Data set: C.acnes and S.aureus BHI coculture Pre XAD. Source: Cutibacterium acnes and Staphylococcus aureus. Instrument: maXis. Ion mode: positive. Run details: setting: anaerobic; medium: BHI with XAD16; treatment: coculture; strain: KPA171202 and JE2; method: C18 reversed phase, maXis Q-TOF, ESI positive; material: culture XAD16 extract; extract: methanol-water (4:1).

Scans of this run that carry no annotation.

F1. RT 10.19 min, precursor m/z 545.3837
157.1375 ... 100
543.3425 ... 29
183.0515 ... 29
353.2404 ... 27
115.0846 ... 27
99.0893 ... 22
371.2466 ... 21
495.2811 ... 21
183.0828 ... 19
215.1863 ... 19
505.2825 ... 17

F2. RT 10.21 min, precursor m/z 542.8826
157.1222 ... 100
215.1576 ... 51
482.3979 ... 49
371.2373 ... 41
429.2784 ... 33
158.1248 ... 31
540.5439 ... 26
295.1855 ... 25
370.2646 ... 24
540.5102 ... 23
177.0781 ... 21
447.3121 ... 20
183.0680 ... 19
258.1238 ... 19

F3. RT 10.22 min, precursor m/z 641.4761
280.1556 ... 100
447.2902 ... 95
389.2480 ... 89
117.0904 ... 71
505.3435 ... 68
563.3679 ... 52
233.1822 ... 45
331.2200 ... 43
175.1344 ... 41
186.1205 ... 37
448.3026 ... 36
477.3387 ... 30
115.0793 ... 30
313.1977 ... 25

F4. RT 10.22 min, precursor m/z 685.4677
293.1204 ... 100
280.1506 ... 95
359.0550 ... 93
309.3243 ... 78
359.0101 ... 72
409.2494 ... 71
299.2995 ... 68
159.0827 ... 61
131.1159 ... 57
243.1339 ... 57
407.2160 ... 56
283.1550 ... 56
270.1223 ... 52
413.2336 ... 50

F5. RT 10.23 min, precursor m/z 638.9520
117.0931 ... 100
389.2593 ... 85
447.2871 ... 73
280.1620 ... 72
563.3887 ... 66
175.1340 ... 65
233.1837 ... 63
505.3296 ... 54
278.1408 ... 50
477.3217 ... 43
621.4000 ... 38
331.2216 ... 37
157.1203 ... 31
313.2005 ... 30

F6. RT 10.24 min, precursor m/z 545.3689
177.0865 ... 100
157.1192 ... 86
115.0705 ... 79
371.2574 ... 79
215.1568 ... 72
543.3547 ... 55
233.1835 ... 55
429.2726 ... 50
157.0981 ... 49
258.1342 ... 48
353.2318 ... 48
543.4150 ... 47
371.2261 ... 45
295.1413 ... 41

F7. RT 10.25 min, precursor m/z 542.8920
157.1232 ... 100
482.3752 ... 30
215.1604 ... 24
429.2784 ... 22
540.5441 ... 21
156.0672 ... 20
233.1732 ... 19
540.2889 ... 19
371.2403 ... 19
183.0677 ... 18
115.0750 ... 18
199.0938 ... 15
295.1849 ... 15
258.1364 ... 15

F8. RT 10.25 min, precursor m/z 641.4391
280.1551 ... 100
505.3309 ... 80
447.2809 ... 76
117.0882 ... 63
175.1273 ... 53
298.1584 ... 50
389.2402 ... 46
447.3276 ... 39
233.1752 ... 34
234.1646 ... 34
234.1458 ... 34
157.1169 ... 33
216.1318 ... 32
313.1685 ... 31

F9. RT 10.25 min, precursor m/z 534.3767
282.2609 ... 100
157.1353 ... 64
403.1531 ... 57
281.3018 ... 47
403.2259 ... 46
215.1856 ... 45
299.3617 ... 42
299.3264 ... 41
459.3343 ... 41
282.3157 ... 37
459.2706 ... 36
429.3431 ... 36
531.3489 ... 32
460.2186 ... 31

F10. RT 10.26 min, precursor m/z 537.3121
537.3147 ... 100
282.2850 ... 20
283.2844 ... 5
181.1219 ... 4
236.1322 ... 4
281.3088 ... 2
208.1389 ... 2
299.3123 ... 1
254.1344 ... 1
429.2874 ... 1
256.2742 ... 1
278.1393 ... 1
253.0504 ... 1
535.4095 ... 1

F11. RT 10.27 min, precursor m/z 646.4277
646.4305 ... 100
403.2097 ... 41
459.2477 ... 41
586.4023 ... 37
280.1517 ... 36
474.2610 ... 32
262.1253 ... 22
234.1509 ... 20
347.1600 ... 19
587.3854 ... 18
474.3202 ... 17
534.2903 ... 15
216.1318 ... 14
515.3036 ... 14

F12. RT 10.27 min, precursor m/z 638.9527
233.1674 ... 100
447.2906 ... 95
389.2393 ... 88
280.1581 ... 81
175.1341 ... 80
117.0896 ... 78
505.3271 ... 73
563.3718 ... 53
157.1171 ... 51
335.1928 ... 43
477.2971 ... 41
563.4316 ... 41
313.1917 ... 36
291.2128 ... 36

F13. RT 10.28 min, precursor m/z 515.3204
403.2001 ... 100
347.1422 ... 66
291.0674 ... 37
404.1977 ... 26
459.2594 ... 21
197.0378 ... 17
291.1081 ... 17
348.1422 ... 12
405.2019 ... 11
459.2955 ... 11
459.3407 ... 9
348.1001 ... 9
349.1371 ... 8
292.0918 ... 7

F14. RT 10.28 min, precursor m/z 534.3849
403.2115 ... 100
282.2768 ... 88
459.2453 ... 40
299.3111 ... 39
515.3286 ... 34
404.1897 ... 34
157.1156 ... 33
347.1292 ... 32
281.3051 ... 24
295.1889 ... 23
489.2888 ... 23
459.3234 ... 22
531.4824 ... 19
460.2836 ... 19

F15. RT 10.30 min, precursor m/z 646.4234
646.4265 ... 100
403.2052 ... 48
459.2760 ... 22
280.1555 ... 18
586.3979 ... 17
234.1413 ... 17
515.3263 ... 16
347.1042 ... 13
474.2674 ... 13
644.4268 ... 12
235.1391 ... 11
281.1365 ... 11
404.2317 ... 11
223.0941 ... 11

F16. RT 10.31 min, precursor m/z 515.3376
347.1421 ... 100
403.2036 ... 90
291.0779 ... 44
404.2067 ... 30
348.1452 ... 23
459.2674 ... 19
197.0406 ... 18
460.2709 ... 15
292.0924 ... 12
95.0886 ... 11
256.2605 ... 11
132.1061 ... 10
513.3849 ... 10
405.2055 ... 9

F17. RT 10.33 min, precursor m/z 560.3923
560.3967 ... 100
500.3703 ... 50
254.1399 ... 50
448.2649 ... 26
388.2549 ... 25
236.1279 ... 21
190.1272 ... 19
208.1370 ... 19
501.3847 ... 17
305.1721 ... 16
218.1181 ... 12
336.1495 ... 10
386.2319 ... 10
252.1248 ... 10

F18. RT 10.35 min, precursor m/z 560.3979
560.3978 ... 100
254.1449 ... 36
254.1340 ... 34
388.2795 ... 29
388.2271 ... 27
500.4226 ... 27
236.1408 ... 26
448.2953 ... 24
208.1276 ... 23
236.1191 ... 22
448.2665 ... 22
500.3552 ... 18
448.3338 ... 18
501.3553 ... 18

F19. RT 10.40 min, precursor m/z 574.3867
574.3863 ... 100
241.0636 ... 17
429.2953 ... 17
157.1239 ... 14
242.0705 ... 11
411.2642 ... 11
295.2021 ... 10
223.0614 ... 10
331.2181 ... 9
371.2433 ... 8
221.0428 ... 8
353.2312 ... 7
115.0682 ... 7
158.1298 ... 6

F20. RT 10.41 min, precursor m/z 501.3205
501.3257 ... 100
115.0949 ... 3
278.1071 ... 2
165.0977 ... 2
100.0819 ... 2
162.0689 ... 2
184.1286 ... 2
187.1382 ... 2
352.1550 ... 2
182.1601 ... 2
129.0737 ... 2
132.1081 ... 2
135.1229 ... 2
161.1239 ... 2

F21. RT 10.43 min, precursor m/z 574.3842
157.1251 ... 100
241.0767 ... 31
215.1668 ... 28
371.2469 ... 23
115.0781 ... 21
487.3471 ... 18
429.2959 ... 16
206.1460 ... 16
353.2490 ... 14
563.3955 ... 12
411.2818 ... 12
465.2468 ... 12
118.0946 ... 11
255.1623 ... 10

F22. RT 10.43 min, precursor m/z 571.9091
157.1248 ... 100
371.2454 ... 25
215.1684 ... 22
115.0774 ... 21
429.2852 ... 16
233.1745 ... 12
569.5752 ... 12
99.0847 ... 10
569.4548 ... 10
206.1336 ... 10
487.3296 ... 9
229.1623 ... 9
545.3820 ... 9
295.1935 ... 8

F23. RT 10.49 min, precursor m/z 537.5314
282.2809 ... 100
283.2836 ... 23
281.2969 ... 15
299.3076 ... 14

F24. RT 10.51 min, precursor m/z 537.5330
282.2774 ... 100
283.2792 ... 17
281.2901 ... 14
299.3046 ... 13

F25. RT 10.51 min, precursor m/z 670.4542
670.4543 ... 100
447.2870 ... 38
299.3012 ... 37
537.5247 ... 34
233.1726 ... 32
282.2756 ... 30
538.5280 ... 23
505.3356 ... 21
537.5638 ... 21
389.2411 ... 20
281.2889 ... 19
175.1338 ... 19
186.1263 ... 17
117.0923 ... 16

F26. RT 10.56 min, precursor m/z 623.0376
540.0222 ... 100
478.0291 ... 41
478.0034 ... 37
558.0451 ... 34
558.0137 ... 31
393.9888 ... 30
475.9973 ... 29
455.9902 ... 21
415.9671 ... 17
414.0046 ... 15
289.9656 ... 15
331.9790 ... 14
416.0189 ... 14
331.9579 ... 13

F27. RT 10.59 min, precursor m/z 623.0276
540.0703 ... 100
539.9449 ... 40
478.0279 ... 38
478.0646 ... 33
476.0507 ... 33
558.0961 ... 32
623.0186 ... 31
539.8924 ... 27
394.0121 ... 24
539.8508 ... 23
539.8231 ... 22
456.0438 ... 19
416.0198 ... 18
351.9879 ... 15

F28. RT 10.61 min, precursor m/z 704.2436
355.0682 ... 100
299.0530 ... 72
359.0144 ... 57
356.0775 ... 49
223.0769 ... 43
359.0534 ... 36
357.0891 ... 34
225.0612 ... 30
284.9993 ... 29
223.0407 ... 29
225.0339 ... 27
373.0928 ... 27
360.0186 ... 24
371.1413 ... 21

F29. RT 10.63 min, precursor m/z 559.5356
183.0789 ... 100
309.1456 ... 94
527.3380 ... 82
150.0250 ... 76
155.1065 ... 69
164.9902 ... 67
380.2064 ... 66
307.1221 ... 65
130.0563 ... 64
209.0949 ... 64
557.4179 ... 63
171.1168 ... 62
291.1908 ... 61
360.2385 ... 61

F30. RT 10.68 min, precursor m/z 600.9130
157.1184 ... 100
371.2357 ... 39
99.0817 ... 33
215.1691 ... 26
429.2715 ... 20
115.0791 ... 18
175.1234 ... 17
585.3740 ... 16
158.1231 ... 15
216.1717 ... 14
331.2368 ... 14
487.3216 ... 14
430.2568 ... 13
117.0935 ... 12

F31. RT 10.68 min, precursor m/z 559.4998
559.4995 ... 100
177.0880 ... 3
168.1014 ... 2
129.1074 ... 2
363.1849 ... 2
129.0687 ... 2
455.3269 ... 2
557.4769 ... 2
149.0625 ... 2
296.1783 ... 2
132.0938 ... 2
521.5521 ... 2
95.0833 ... 2
471.4357 ... 2

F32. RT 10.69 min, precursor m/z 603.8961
603.8981 ... 100
157.1149 ... 17
115.0735 ... 6
215.1627 ... 5
371.2396 ... 5
601.5053 ... 5
601.4653 ... 5
132.1017 ... 4
233.1625 ... 4
206.1232 ... 4
175.1329 ... 4
353.2271 ... 3
582.3326 ... 3
123.0720 ... 3

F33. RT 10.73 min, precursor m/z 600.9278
157.1226 ... 100
215.1634 ... 31
429.2739 ... 17
371.2353 ... 12
158.1235 ... 11
331.2427 ... 11
273.2045 ... 10
115.0747 ... 10
117.0921 ... 10
487.3185 ... 10
175.1318 ... 9
411.2569 ... 9
505.3235 ... 9
216.1657 ... 8

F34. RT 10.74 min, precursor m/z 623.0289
539.9880 ... 100
540.0520 ... 70
477.9755 ... 50
557.9949 ... 42
455.9682 ... 32
558.0414 ... 31
475.9856 ... 31
478.0394 ... 27
413.9676 ... 27
393.9568 ... 25
415.9629 ... 22
331.9469 ... 21
456.0207 ... 19
351.9499 ... 14

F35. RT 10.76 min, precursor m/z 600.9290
157.1257 ... 100
215.1650 ... 29
115.0787 ... 24
158.1337 ... 21
371.2382 ... 20
233.1725 ... 19
206.1308 ... 17
429.2685 ... 15
175.1144 ... 12
371.2032 ... 12
216.1576 ... 11
353.2147 ... 11
264.1721 ... 10
99.0807 ... 10

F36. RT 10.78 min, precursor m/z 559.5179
559.5258 ... 100
278.1322 ... 3
109.1025 ... 3
399.1379 ... 3
541.2037 ... 3
259.1067 ... 3
140.0146 ... 3
168.0710 ... 3
260.1434 ... 3
158.0616 ... 3
235.2157 ... 3
379.1363 ... 3
353.1729 ... 2
163.1099 ... 2

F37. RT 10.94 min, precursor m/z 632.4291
632.4313 ... 100
157.1221 ... 17
215.1635 ... 9
429.2814 ... 7
545.3577 ... 5
371.2431 ... 4
132.1022 ... 4
487.3347 ... 3
505.3325 ... 3
115.0741 ... 3
353.2388 ... 3
295.1902 ... 3
411.2793 ... 3
158.1260 ... 3

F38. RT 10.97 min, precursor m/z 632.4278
632.4289 ... 100
157.1230 ... 12
215.1638 ... 6
371.2428 ... 3
429.2834 ... 3
177.1180 ... 2
158.1266 ... 2
353.2300 ... 2
99.0820 ... 2
487.3222 ... 2
295.1881 ... 2
411.2805 ... 1
545.3715 ... 1
115.0781 ... 1

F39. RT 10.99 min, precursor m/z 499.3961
499.3971 ... 100
294.1429 ... 4
247.0328 ... 3
198.0515 ... 3
331.1601 ... 3
437.2183 ... 3
132.1000 ... 3
238.1593 ... 3
129.0933 ... 3
156.1359 ... 3
335.0712 ... 3
273.1965 ... 3
407.1887 ... 3
457.2764 ... 3

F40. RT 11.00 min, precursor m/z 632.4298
632.4308 ... 100
157.1242 ... 10
215.1662 ... 2
429.2834 ... 2
206.1396 ... 2
115.0745 ... 2
99.0818 ... 2
177.1183 ... 2
371.2382 ... 2
255.1584 ... 1
273.2055 ... 1
233.1738 ... 1
430.2825 ... 1
158.1271 ... 1

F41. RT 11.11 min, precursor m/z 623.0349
623.0337 ... 100
540.0070 ... 84
477.9887 ... 29
558.0157 ... 25
455.9847 ... 22
393.9698 ... 22
475.9949 ... 19
541.0111 ... 15
413.9758 ... 15
331.9528 ... 13
351.9571 ... 11
415.9719 ... 11
457.9784 ... 9
353.9553 ... 8

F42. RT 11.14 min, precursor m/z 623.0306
540.0059 ... 100
623.0315 ... 87
477.9887 ... 40
558.0129 ... 25
475.9940 ... 25
455.9853 ... 20
413.9797 ... 19
393.9702 ... 18
415.9766 ... 16
541.0035 ... 15
351.9621 ... 13
291.9374 ... 8
331.9533 ... 7
353.9611 ... 7

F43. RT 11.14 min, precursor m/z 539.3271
282.2816 ... 100
497.2776 ... 18
299.3034 ... 17
283.2860 ... 12
281.2951 ... 9
300.3089 ... 8
441.2028 ... 5

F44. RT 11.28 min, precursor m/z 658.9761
157.1230 ... 100
215.1660 ... 46
371.2395 ... 27
527.3514 ... 24
158.1269 ... 22
177.1207 ... 20
273.2039 ... 16
656.2596 ... 15
429.2838 ... 15
487.3336 ... 14
117.0890 ... 13
175.1365 ... 13
411.2722 ... 13
430.2802 ... 13

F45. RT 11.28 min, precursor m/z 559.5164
559.5129 ... 100
557.4404 ... 25
430.2758 ... 3
101.0587 ... 3
130.1579 ... 2
384.2018 ... 2
171.0798 ... 2
392.2439 ... 2
198.1224 ... 2
427.3050 ... 2
128.1113 ... 2
151.1097 ... 2
476.1072 ... 2

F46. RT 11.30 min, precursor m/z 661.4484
661.4455 ... 100
157.1237 ... 21
659.5100 ... 6
429.2823 ... 5
215.1669 ... 4
216.1717 ... 4
487.3296 ... 4
371.2348 ... 3
659.4550 ... 3
273.2082 ... 3
115.0731 ... 3
206.1147 ... 3
99.0801 ... 3
255.1590 ... 3

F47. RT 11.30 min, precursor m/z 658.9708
157.1229 ... 100
215.1647 ... 40
206.1409 ... 29
429.2805 ... 21
371.2471 ... 21
273.2037 ... 17
115.0749 ... 13
177.1198 ... 11
545.3620 ... 10
233.1783 ... 9
603.4045 ... 8
295.1881 ... 8
117.0927 ... 8
430.2854 ... 8

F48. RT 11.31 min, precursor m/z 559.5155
559.5210 ... 100
557.4395 ... 37
327.1056 ... 3
557.3754 ... 3
209.0863 ... 3
175.1083 ... 3
354.1352 ... 3
95.0498 ... 3
241.0321 ... 3
329.2177 ... 3
211.1446 ... 3
214.1408 ... 3
233.1083 ... 3
174.0571 ... 3

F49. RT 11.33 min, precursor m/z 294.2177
249.1584 ... 100
294.2139 ... 45
125.0712 ... 34
221.1631 ... 31
137.0721 ... 20
250.1606 ... 18
247.1448 ... 17
136.1160 ... 11
191.1156 ... 10
162.0897 ... 10
248.1422 ... 10
222.1713 ... 10
193.1305 ... 7
164.1082 ... 7

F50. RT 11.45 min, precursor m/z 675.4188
675.4196 ... 100
271.1220 ... 7
217.1122 ... 6
673.3973 ... 6
498.3216 ... 6
435.2605 ... 6
195.1060 ... 5
259.1007 ... 5
157.1204 ... 5
246.1386 ... 5
657.2395 ... 5
223.0569 ... 5
418.1696 ... 5

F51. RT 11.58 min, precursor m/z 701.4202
701.4222 ... 100
95.0866 ... 4
573.2077 ... 4
407.3325 ... 4
303.1561 ... 3
389.1364 ... 3
607.3649 ... 3
135.0479 ... 3
472.1594 ... 3
346.0871 ... 3
662.9764 ... 3

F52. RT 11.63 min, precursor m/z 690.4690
690.4738 ... 100
157.1156 ... 14
215.1615 ... 9
429.2668 ... 8
177.1173 ... 7
331.2471 ... 6
296.1877 ... 6
371.2236 ... 6
437.2040 ... 5
506.3531 ... 4
264.1861 ... 4
345.2162 ... 4
353.2236 ... 4
527.3409 ... 4

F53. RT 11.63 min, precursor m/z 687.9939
157.1208 ... 100
215.1631 ... 82
685.4423 ... 43
273.2072 ... 40
115.0751 ... 36
158.1270 ... 36
233.1714 ... 32
216.1680 ... 31
429.2745 ... 29
686.4446 ... 28
175.1330 ... 24
255.1605 ... 24
117.0971 ... 24
371.2380 ... 24

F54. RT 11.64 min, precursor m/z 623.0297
540.0086 ... 100
623.0383 ... 91
558.0163 ... 40
477.9937 ... 34
393.9789 ... 20
455.9856 ... 19
351.9709 ... 14
413.9734 ... 13
415.9750 ... 13
125.9917 ... 10
475.9857 ... 9
541.0087 ... 9
331.9603 ... 8
493.9975 ... 7

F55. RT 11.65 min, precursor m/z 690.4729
690.4825 ... 100
157.1255 ... 19
206.1414 ... 10
215.1630 ... 6
429.2893 ... 5
233.1823 ... 4
430.2986 ... 4
115.0796 ... 3
687.4976 ... 3
371.2468 ... 3
546.3830 ... 2
255.1568 ... 2
158.1326 ... 2
216.1726 ... 2

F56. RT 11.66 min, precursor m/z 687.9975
157.1214 ... 100
685.4414 ... 47
215.1605 ... 34
686.4485 ... 34
429.2845 ... 28
233.1757 ... 24
115.0710 ... 22
206.1405 ... 17
371.2366 ... 17
175.1327 ... 16
177.1145 ... 15
216.1672 ... 13
255.1590 ... 13
291.2104 ... 12

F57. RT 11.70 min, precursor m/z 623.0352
623.0330 ... 100
540.0132 ... 98
477.9973 ... 45
475.9942 ... 38
558.0129 ... 32
287.9569 ... 30
331.9593 ... 27
558.0616 ... 27
478.0467 ... 26
455.9613 ... 26
456.0024 ... 26
393.9949 ... 25
541.0065 ... 21
349.9703 ... 18

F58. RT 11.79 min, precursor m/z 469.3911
360.0708 ... 100
220.9834 ... 96
223.0847 ... 95
257.0495 ... 90
200.9492 ... 89
253.1045 ... 86
241.0248 ... 84

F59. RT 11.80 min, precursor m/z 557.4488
299.0638 ... 100
181.0950 ... 63
243.0953 ... 63
264.1423 ... 61
223.1408 ... 57
554.3923 ... 54
351.1574 ... 52
133.1010 ... 50

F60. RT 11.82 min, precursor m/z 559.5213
559.5164 ... 100
557.4360 ... 40
176.0680 ... 7
505.2878 ... 7
105.0739 ... 6
150.0250 ... 6
235.0928 ... 5
170.0675 ... 4
138.0493 ... 4
196.1209 ... 4
557.2048 ... 4

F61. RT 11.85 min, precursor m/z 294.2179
249.1579 ... 100
221.1646 ... 34
294.2173 ... 31
247.1428 ... 28
137.0732 ... 22
250.1643 ... 16
193.1320 ... 13
162.0930 ... 12
238.1256 ... 11
222.1706 ... 11
191.1167 ... 10
234.1125 ... 10
152.1088 ... 10
122.0654 ... 9

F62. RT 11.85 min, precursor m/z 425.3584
425.3575 ... 100
423.2451 ... 6
280.1700 ... 6
170.9978 ... 6
107.0898 ... 6
364.2007 ... 5
292.1441 ... 5
150.0899 ... 5
423.1960 ... 5
287.0864 ... 5
180.0212 ... 5
283.0944 ... 5
207.2142 ... 4
307.1211 ... 4

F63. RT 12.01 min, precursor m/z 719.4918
719.4924 ... 100
157.1220 ... 32
158.1255 ... 20
215.1657 ... 12
217.1856 ... 9
717.5712 ... 9
372.2448 ... 7
99.0820 ... 7
265.1051 ... 6
717.5397 ... 6
332.1453 ... 6
353.2268 ... 6
331.2440 ... 6
378.2292 ... 6

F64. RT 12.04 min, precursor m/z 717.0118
157.1225 ... 100
215.1629 ... 40
273.2060 ... 32
233.1768 ... 24
175.1303 ... 24
115.0791 ... 22
101.0979 ... 19
177.1171 ... 17
371.2296 ... 15
221.1517 ... 14
469.3114 ... 14
430.2849 ... 13
234.1796 ... 13
429.2696 ... 12

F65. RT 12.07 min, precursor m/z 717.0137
157.1218 ... 100
233.1724 ... 17
487.3315 ... 14
206.1429 ... 14
215.1644 ... 13
177.1182 ... 11
158.1313 ... 11
429.2992 ... 10
331.2428 ... 10
291.2113 ... 8
273.2052 ... 8
411.2714 ... 7
714.2599 ... 7
254.0865 ... 7

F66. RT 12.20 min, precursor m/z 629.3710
629.3742 ... 100
627.3405 ... 11
403.2033 ... 5
423.3058 ... 4
585.5438 ... 4
229.1610 ... 4
321.1703 ... 4
105.0707 ... 4
341.1758 ... 4

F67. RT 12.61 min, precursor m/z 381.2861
336.2296 ... 100
381.2856 ... 91
291.1711 ... 78
234.1116 ... 57
126.0908 ... 35
292.1747 ... 24
279.1650 ... 18
178.0849 ... 17
112.0773 ... 17
263.1396 ... 15
180.1069 ... 13
379.2700 ... 12
225.1620 ... 11
295.2010 ... 11

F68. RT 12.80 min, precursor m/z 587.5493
587.5477 ... 100
474.3169 ... 7
150.9839 ... 6
103.1329 ... 5
543.0052 ... 5
584.9703 ... 5
247.1223 ... 5
344.2253 ... 5
384.9609 ... 5
210.0505 ... 5
165.0535 ... 5
266.1070 ... 5
315.0518 ... 5

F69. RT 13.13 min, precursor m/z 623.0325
623.0314 ... 100
540.0052 ... 100
477.9871 ... 43
558.0158 ... 33
393.9698 ... 22
475.9937 ... 22
455.9877 ... 20
415.9726 ... 19
413.9762 ... 15
331.9529 ... 13
541.0123 ... 11
351.9594 ... 10
457.9843 ... 7
289.9442 ... 6

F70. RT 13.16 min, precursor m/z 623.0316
540.0059 ... 100
623.0310 ... 100
477.9881 ... 40
558.0145 ... 31
393.9709 ... 22
475.9936 ... 22
455.9867 ... 19
413.9759 ... 17
415.9724 ... 13
331.9539 ... 11
541.0096 ... 11
351.9585 ... 10
373.9651 ... 6
457.9839 ... 6

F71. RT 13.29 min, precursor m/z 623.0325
540.0062 ... 100
623.0322 ... 96
477.9886 ... 37
558.0164 ... 33
393.9707 ... 23
475.9943 ... 22
455.9875 ... 20
413.9761 ... 17
415.9731 ... 15
331.9532 ... 12
541.0075 ... 10
351.9619 ... 9
289.9436 ... 7
457.9816 ... 7

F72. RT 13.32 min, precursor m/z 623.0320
540.0054 ... 100
623.0306 ... 91
477.9893 ... 38
558.0173 ... 31
393.9702 ... 24
475.9933 ... 22
455.9874 ... 20
413.9757 ... 15
415.9744 ... 13
331.9544 ... 12
541.0079 ... 11
289.9447 ... 9
351.9597 ... 8
457.9843 ... 7

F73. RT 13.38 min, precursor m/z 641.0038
602.0214 ... 100
622.0280 ... 42
516.2967 ... 28
215.1373 ... 26
204.8953 ... 24
520.2917 ... 20
603.0367 ... 19
155.1161 ... 18
392.7847 ... 18
571.8208 ... 17
438.0769 ... 17
216.9516 ... 17
110.0717 ... 16
381.9632 ... 16

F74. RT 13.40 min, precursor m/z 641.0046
602.0267 ... 100
622.0204 ... 67
250.9405 ... 51
603.0242 ... 39
623.0319 ... 38
604.0269 ... 26
641.0097 ... 25
230.1191 ... 22
344.8322 ... 22
116.0682 ... 22
514.0067 ... 20
317.1567 ... 20
423.9703 ... 20
584.3810 ... 20

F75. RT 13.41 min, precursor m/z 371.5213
120.9763 ... 100
309.9903 ... 90
271.0423 ... 62
346.1152 ... 62
319.0007 ... 61
355.9502 ... 60
305.0331 ... 57
120.0822 ... 54
118.9833 ... 54
303.9248 ... 54
141.9996 ... 51
255.0432 ... 50
322.3705 ... 50
366.8574 ... 50

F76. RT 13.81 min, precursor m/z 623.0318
623.0322 ... 100
540.0056 ... 100
477.9899 ... 41
558.0162 ... 33
393.9718 ... 24
475.9937 ... 23
455.9865 ... 21
413.9780 ... 14
415.9720 ... 13
331.9539 ... 12
541.0074 ... 11
351.9597 ... 8
457.9819 ... 7
289.9445 ... 7

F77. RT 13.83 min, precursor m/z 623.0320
623.0325 ... 100
540.0065 ... 95
477.9896 ... 36
558.0168 ... 33
475.9940 ... 22
393.9714 ... 20
455.9864 ... 17
415.9724 ... 13
413.9771 ... 13
331.9539 ... 11
541.0086 ... 11
351.9598 ... 7
457.9819 ... 6
289.9426 ... 6
